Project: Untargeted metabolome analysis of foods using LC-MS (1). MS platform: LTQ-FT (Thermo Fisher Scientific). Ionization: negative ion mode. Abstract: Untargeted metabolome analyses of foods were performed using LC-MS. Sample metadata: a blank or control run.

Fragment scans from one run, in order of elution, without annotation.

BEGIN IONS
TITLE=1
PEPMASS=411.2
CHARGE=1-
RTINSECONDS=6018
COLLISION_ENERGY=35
241.3 4
281.2 14
339.2 100
349.0 7
352.9 5
353.6 7
357.3 26
367.2 21
375.3 10
390.4 11
392.2 62
393.4 44
395.2 10
410.9 8
END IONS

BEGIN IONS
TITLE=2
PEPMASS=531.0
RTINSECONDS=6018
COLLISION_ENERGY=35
218.9 29
269.1 32
281.0 88
331.0 100
381.0 68
463.5 15
485.7 14
486.4 20
487.4 14
494.4 36
495.6 18
496.4 18
512.2 65
513.4 95
END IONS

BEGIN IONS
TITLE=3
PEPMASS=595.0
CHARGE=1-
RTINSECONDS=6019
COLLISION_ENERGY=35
341.1 3
527.3 4
531.1 100
541.6 3
548.2 3
549.3 7
550.3 8
551.4 9
556.6 3
558.5 4
559.5 4
576.4 4
577.4 11
579.6 6
END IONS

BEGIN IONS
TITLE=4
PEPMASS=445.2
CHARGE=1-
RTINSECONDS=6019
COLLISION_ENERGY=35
338.9 14
353.3 39
354.4 20
355.5 31
381.1 79
388.3 100
389.4 25
390.8 28
391.6 16
401.5 29
409.3 14
426.5 28
427.2 63
429.1 14
END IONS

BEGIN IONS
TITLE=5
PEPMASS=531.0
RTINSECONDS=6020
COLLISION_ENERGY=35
169.1 22
269.1 27
281.1 76
282.1 14
331.0 100
381.2 17
467.3 13
487.4 17
494.3 23
495.6 15
496.4 13
512.2 32
513.3 32
514.4 14
END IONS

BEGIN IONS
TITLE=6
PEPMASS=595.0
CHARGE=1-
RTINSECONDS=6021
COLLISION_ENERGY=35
452.7 2
531.1 100
541.3 2
549.1 5
550.4 5
556.5 2
576.5 4
577.5 9
END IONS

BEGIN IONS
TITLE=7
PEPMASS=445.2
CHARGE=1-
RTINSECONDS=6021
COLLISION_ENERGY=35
189.1 25
271.3 25
335.3 29
337.4 38
353.3 99
355.4 93
381.1 89
388.5 100
389.6 33
390.5 36
400.1 27
407.3 77
409.5 30
427.2 62
END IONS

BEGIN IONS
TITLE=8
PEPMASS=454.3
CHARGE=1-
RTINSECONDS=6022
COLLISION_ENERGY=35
200.9 5
407.3 57
408.4 100
419.5 2
435.0 5
436.0 11
END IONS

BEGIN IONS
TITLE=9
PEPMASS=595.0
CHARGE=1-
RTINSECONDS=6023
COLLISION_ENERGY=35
419.4 3
531.0 100
548.8 2
550.3 6
551.3 4
576.2 4
577.3 13
578.3 6
579.4 3
END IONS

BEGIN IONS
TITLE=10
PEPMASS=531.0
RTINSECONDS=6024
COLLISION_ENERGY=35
159.7 8
168.9 14
219.0 8
243.9 6
268.9 23
281.1 68
297.0 7
331.0 100
381.2 13
472.2 7
486.6 7
494.2 10
512.3 16
513.4 35
END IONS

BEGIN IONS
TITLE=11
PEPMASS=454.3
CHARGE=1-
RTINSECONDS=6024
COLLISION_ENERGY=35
200.9 5
407.3 68
408.4 100
409.7 2
435.1 8
436.2 8
END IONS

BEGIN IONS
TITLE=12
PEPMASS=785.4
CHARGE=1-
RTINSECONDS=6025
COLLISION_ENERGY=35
439.3 6
454.2 100
455.3 80
739.3 4
741.6 8
748.3 9
749.6 35
767.4 3
END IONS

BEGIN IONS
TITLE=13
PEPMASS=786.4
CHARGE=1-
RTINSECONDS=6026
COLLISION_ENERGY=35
441.3 3
454.3 19
455.3 23
456.2 100
748.7 11
750.5 15
END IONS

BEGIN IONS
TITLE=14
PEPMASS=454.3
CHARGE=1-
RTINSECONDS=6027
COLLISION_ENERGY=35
200.8 4
407.3 60
408.4 100
434.8 2
435.6 9
END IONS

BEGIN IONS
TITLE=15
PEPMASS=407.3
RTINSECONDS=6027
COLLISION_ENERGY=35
389.3 100
END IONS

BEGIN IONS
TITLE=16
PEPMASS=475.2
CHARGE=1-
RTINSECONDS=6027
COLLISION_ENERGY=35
153.0 22
209.2 22
263.3 17
287.1 16
311.1 13
333.2 15
401.3 29
403.5 48
421.0 41
431.1 51
432.0 22
457.3 100
458.3 42
459.4 25
END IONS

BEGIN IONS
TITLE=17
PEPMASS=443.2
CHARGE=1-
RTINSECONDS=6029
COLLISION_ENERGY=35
259.2 8
277.4 7
311.1 7
335.3 21
337.3 13
353.3 55
387.4 100
388.6 14
389.5 21
398.8 12
407.3 18
414.6 7
424.6 22
425.4 30
END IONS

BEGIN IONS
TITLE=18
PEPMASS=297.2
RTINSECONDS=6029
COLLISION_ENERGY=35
182.9 26
184.0 5
198.0 3
225.3 3
253.3 100
279.2 31
297.3 2
END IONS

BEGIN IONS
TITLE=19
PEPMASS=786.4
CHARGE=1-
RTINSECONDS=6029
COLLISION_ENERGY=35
454.2 17
455.3 18
456.2 100
748.5 8
749.5 3
750.5 14
END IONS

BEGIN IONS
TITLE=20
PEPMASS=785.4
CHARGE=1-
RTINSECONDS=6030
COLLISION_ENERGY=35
439.3 4
452.2 4
454.2 100
455.2 48
748.5 11
749.5 20
750.3 3
766.9 2
END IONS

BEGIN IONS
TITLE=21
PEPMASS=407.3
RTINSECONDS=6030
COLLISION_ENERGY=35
389.3 100
END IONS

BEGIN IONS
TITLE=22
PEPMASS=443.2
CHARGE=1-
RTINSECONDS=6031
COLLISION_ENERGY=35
179.0 6
277.4 12
335.4 15
339.3 8
353.3 32
355.0 14
357.2 6
387.4 100
388.5 12
389.5 26
399.1 17
407.4 21
424.3 13
425.3 24
END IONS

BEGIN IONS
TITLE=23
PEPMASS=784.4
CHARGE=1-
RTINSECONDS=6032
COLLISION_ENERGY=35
439.4 3
454.2 100
748.5 15
END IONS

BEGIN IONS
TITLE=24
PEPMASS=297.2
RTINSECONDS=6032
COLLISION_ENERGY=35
183.1 19
184.1 5
225.2 3
253.3 100
279.2 35
297.3 2
END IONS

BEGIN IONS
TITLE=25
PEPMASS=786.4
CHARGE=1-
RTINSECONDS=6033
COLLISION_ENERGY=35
454.1 25
455.2 33
456.2 100
740.5 2
748.5 8
749.8 10
750.7 14
768.5 2
END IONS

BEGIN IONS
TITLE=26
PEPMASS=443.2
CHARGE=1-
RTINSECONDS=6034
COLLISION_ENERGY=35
293.1 10
323.4 7
335.4 10
337.2 14
353.3 49
355.2 8
371.3 8
387.3 100
388.3 16
389.4 16
399.5 10
407.3 32
424.4 14
425.4 27
END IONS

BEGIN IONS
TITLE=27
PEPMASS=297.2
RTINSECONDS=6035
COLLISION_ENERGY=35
183.0 20
184.1 3
198.1 3
225.4 2
253.2 100
279.3 33
297.4 3
END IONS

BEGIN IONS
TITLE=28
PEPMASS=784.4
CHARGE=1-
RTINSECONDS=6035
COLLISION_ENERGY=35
439.3 2
452.1 2
454.2 100
748.5 12
END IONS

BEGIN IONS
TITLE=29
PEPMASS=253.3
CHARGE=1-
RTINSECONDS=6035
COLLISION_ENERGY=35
209.2 13
211.2 6
223.1 2
225.3 49
235.1 30
237.2 100
END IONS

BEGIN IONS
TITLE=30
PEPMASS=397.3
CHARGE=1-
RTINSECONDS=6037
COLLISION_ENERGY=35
149.2 5
312.3 4
325.3 43
335.4 18
337.5 4
339.3 19
343.4 100
351.3 21
353.0 10
353.7 4
359.3 4
378.3 7
379.2 27
393.1 4
END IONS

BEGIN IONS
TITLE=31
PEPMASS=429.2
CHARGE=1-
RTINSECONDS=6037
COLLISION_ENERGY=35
178.9 10
263.3 20
281.2 9
307.4 8
325.4 9
337.2 8
339.3 62
341.3 100
355.2 9
357.3 16
385.2 22
387.3 9
393.3 14
411.2 65
END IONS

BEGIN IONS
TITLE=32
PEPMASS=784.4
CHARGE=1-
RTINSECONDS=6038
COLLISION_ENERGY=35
439.3 7
454.3 100
748.5 22
END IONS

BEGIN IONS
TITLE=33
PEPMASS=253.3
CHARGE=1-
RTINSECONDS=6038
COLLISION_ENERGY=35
83.0 3
127.0 7
181.3 4
209.2 13
223.3 3
225.2 52
235.2 38
235.9 3
237.2 100
END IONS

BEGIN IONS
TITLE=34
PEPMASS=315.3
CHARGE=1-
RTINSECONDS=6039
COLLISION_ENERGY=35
253.3 100
271.2 3
297.3 75
END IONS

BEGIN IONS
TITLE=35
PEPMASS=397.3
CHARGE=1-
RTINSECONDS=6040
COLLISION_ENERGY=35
150.9 4
297.2 5
313.1 6
325.4 54
335.3 11
339.3 17
343.3 100
351.4 15
353.2 14
359.3 4
361.3 7
377.3 5
378.4 7
379.3 17
END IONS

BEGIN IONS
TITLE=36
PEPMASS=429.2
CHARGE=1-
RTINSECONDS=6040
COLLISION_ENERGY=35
263.3 14
321.4 11
325.3 7
327.3 19
339.4 84
341.4 100
343.3 20
355.2 10
357.4 11
385.1 8
387.7 12
393.1 10
410.7 14
411.4 46
END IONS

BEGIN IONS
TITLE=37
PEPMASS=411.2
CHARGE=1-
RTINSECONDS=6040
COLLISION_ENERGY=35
263.2 4
281.2 8
339.3 100
341.5 7
349.4 18
353.4 6
357.5 43
365.2 9
367.3 16
375.1 9
390.4 18
391.5 16
392.5 77
393.4 67
END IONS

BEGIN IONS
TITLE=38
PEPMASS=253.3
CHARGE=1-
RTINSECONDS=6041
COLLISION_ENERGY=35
97.0 3
138.8 2
153.2 3
183.0 2
185.3 3
189.3 2
190.8 2
209.1 9
223.3 3
225.3 75
226.1 2
235.2 32
237.2 100
END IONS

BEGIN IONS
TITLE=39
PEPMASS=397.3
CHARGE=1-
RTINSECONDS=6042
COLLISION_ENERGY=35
131.1 2
325.3 45
335.3 11
339.3 9
343.4 100
351.6 13
353.4 16
361.1 5
362.0 2
377.3 2
379.3 26
381.3 5
END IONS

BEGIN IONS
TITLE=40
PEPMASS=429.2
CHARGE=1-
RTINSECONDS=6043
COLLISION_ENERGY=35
263.3 16
323.3 9
325.3 10
327.5 10
339.4 94
341.4 100
343.1 10
355.4 13
357.5 22
385.4 10
387.5 8
393.7 9
410.2 11
411.3 73
END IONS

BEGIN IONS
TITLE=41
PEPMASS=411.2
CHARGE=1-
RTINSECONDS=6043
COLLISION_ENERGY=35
281.3 16
339.4 100
341.0 7
343.5 5
347.5 5
349.1 13
357.4 53
365.5 6
366.6 7
367.2 36
390.4 10
392.4 77
393.4 52
395.3 10
END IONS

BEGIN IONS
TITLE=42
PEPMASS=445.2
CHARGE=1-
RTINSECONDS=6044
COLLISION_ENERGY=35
253.3 32
353.4 92
354.5 29
381.1 100
387.3 30
388.5 92
389.4 89
400.4 29
401.4 54
407.6 32
408.4 44
409.4 37
426.3 33
427.3 50
END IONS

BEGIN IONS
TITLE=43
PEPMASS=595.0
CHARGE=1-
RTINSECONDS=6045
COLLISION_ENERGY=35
531.0 100
541.4 2
550.4 4
576.4 2
577.5 4
578.6 3
END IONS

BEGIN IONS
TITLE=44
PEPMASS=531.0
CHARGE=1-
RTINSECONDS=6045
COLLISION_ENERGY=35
168.9 22
218.9 16
268.9 30
281.0 100
331.1 96
381.1 52
469.3 5
477.7 8
483.8 13
485.0 6
493.4 6
500.5 6
512.2 12
513.4 17
END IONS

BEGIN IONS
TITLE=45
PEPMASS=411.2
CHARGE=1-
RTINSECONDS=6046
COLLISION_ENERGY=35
241.1 6
281.3 12
339.4 100
341.3 7
349.3 8
357.3 37
367.1 23
375.2 7
383.0 7
390.4 11
391.3 27
392.5 63
393.5 71
395.2 12
END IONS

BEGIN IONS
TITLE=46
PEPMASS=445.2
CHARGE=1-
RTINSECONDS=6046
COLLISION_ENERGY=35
271.2 23
339.1 39
353.2 44
354.3 38
381.1 92
388.4 93
389.4 66
390.3 37
399.3 20
408.2 19
409.5 100
417.0 35
427.4 57
428.5 19
END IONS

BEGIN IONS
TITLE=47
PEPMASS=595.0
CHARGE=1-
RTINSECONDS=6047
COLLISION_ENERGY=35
523.4 3
531.0 100
541.2 3
576.5 5
577.5 5
END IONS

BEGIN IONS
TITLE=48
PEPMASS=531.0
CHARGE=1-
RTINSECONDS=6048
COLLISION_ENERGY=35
168.9 21
218.9 12
241.8 5
269.1 19
281.0 78
331.0 100
381.1 45
487.3 5
489.5 6
494.2 6
496.4 6
512.3 11
513.3 26
516.5 4
END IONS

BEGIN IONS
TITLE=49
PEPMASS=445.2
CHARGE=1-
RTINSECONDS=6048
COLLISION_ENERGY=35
271.3 18
335.3 20
337.3 31
339.2 21
353.4 29
381.1 100
387.3 27
388.5 79
389.6 61
401.2 33
407.5 25
408.7 29
426.6 23
427.4 40
END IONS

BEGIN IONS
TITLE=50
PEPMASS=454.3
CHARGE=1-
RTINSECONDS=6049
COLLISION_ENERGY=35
200.9 3
407.3 60
408.4 100
435.2 6
436.2 6
END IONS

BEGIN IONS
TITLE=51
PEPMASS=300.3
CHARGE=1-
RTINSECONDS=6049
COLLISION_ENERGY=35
227.3 2
228.1 4
239.4 4
253.3 64
254.2 34
255.3 19
256.3 19
258.2 2
263.3 13
264.4 25
279.4 6
281.3 100
282.4 66
284.2 2
END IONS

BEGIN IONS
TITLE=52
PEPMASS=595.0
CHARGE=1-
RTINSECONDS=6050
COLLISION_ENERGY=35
326.9 2
531.1 100
533.6 3
537.4 2
539.2 2
549.4 3
550.5 5
576.9 9
577.6 5
579.4 4
END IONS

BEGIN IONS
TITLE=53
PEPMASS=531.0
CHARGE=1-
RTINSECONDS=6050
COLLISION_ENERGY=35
169.1 19
219.0 13
231.0 4
269.0 16
281.0 100
331.1 91
381.1 39
382.3 5
473.2 4
477.6 7
496.3 7
510.8 4
512.4 16
513.2 18
END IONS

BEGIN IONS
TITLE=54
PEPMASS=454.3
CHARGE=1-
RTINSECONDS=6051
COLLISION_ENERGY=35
200.9 3
407.4 76
408.4 100
419.5 2
435.1 9
436.2 6
END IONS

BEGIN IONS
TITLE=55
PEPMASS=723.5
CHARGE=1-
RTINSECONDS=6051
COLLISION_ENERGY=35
297.1 81
315.3 33
339.4 67
387.4 56
388.3 31
395.4 28
631.2 28
633.8 41
651.7 67
679.0 44
679.6 48
695.7 31
705.2 100
706.2 61
END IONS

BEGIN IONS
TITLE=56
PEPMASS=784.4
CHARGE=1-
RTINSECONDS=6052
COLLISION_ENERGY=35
454.2 100
455.2 57
748.4 5
749.1 5
749.7 24
767.4 4
END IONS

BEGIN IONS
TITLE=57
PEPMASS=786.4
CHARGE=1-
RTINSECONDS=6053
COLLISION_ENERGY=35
454.2 21
455.2 16
456.3 100
740.8 3
748.6 7
749.5 2
750.6 23
END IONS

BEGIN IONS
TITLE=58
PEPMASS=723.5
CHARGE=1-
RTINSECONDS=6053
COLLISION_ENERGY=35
253.3 29
297.3 100
315.1 31
387.3 61
554.7 21
602.4 15
655.9 15
662.0 15
663.6 23
679.1 16
686.6 19
704.4 23
705.5 56
706.2 24
END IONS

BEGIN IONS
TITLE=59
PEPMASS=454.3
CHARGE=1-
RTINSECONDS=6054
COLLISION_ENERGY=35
407.4 61
408.4 100
435.4 3
436.3 5
END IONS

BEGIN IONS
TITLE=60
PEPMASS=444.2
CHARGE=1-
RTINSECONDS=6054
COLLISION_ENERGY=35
271.1 6
337.4 6
354.2 12
372.4 6
387.4 100
388.4 33
389.4 23
390.6 9
398.5 5
399.4 16
400.4 7
407.2 6
408.4 13
425.5 13
END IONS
